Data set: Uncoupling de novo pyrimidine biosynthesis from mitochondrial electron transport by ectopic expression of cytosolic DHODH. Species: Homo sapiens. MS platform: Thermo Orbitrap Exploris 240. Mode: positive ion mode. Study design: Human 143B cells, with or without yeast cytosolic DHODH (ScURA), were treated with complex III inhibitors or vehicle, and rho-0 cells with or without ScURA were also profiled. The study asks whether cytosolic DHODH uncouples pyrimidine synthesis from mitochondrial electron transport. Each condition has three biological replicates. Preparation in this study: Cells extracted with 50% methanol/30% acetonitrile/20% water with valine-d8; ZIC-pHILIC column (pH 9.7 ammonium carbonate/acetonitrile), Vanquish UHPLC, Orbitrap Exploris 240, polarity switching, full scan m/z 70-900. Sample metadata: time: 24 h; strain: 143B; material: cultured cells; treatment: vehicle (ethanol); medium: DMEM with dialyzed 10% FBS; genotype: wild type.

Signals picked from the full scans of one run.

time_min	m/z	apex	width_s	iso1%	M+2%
7.17	446.552	1.7e5	6	-	-
7.17	131.070	1.4e5	13	-	-
7.17	61.340	1.2e5	27	-	-
7.17	420.050	1.0e5	6	-	-
7.17	61.451	1.0e5	28	-	-
7.17	527.554	8.7e4	6	-	-
7.17	61.562	8.1e4	25	-	-
7.17	146.081	7.5e4	13	-	-
7.18	339.048	9.7e5	30	-	-
7.18	874.074	4.6e5	28	-	-
7.18	662.061	4.0e5	35	-	-
7.18	872.077	3.8e5	17	-	-
7.18	366.549	3.1e5	29	-	-
7.18	258.134	2.9e5	4	-	-
7.18	180.038	1.8e5	21	-	-
7.18	144.066	1.4e5	7	-	-
7.18	182.081	1.3e5	5	-	-
7.18	204.098	1.3e5	6	-	-
7.18	105.090	1.2e5	8	-	-
7.18	250.086	1.1e5	6	-	-
7.18	124.040	9.6e4	6	-	-
7.18	80.948	8.2e4	6	-	-
7.20	344.041	8.8e5	37	-	-
7.20	312.547	4.9e5	30	-	-
7.20	332.095	4.3e5	6	-	-
7.20	85.028	2.8e5	7	-	-
7.20	552.559	2.7e5	25	-	-
7.20	720.055	2.7e5	30	-	-
7.20	179.091	1.9e5	15	-	-
7.22	233.113	2.5e5	4	-	-
7.22	611.055	1.9e5	19	-	-
7.23	120.068	1.2e6	8	-	-
7.23	164.029	5.8e5	6	-	-
7.23	145.050	4.4e5	6	-	-
7.23	226.927	4.4e5	12	-	-
7.23	120.070	4.3e5	4	-	-
7.23	271.226	3.8e5	9	-	-
7.23	162.076	3.5e5	11	-	-
7.23	251.017	3.4e5	5	-	-
7.23	553.558	2.9e5	17	-	-
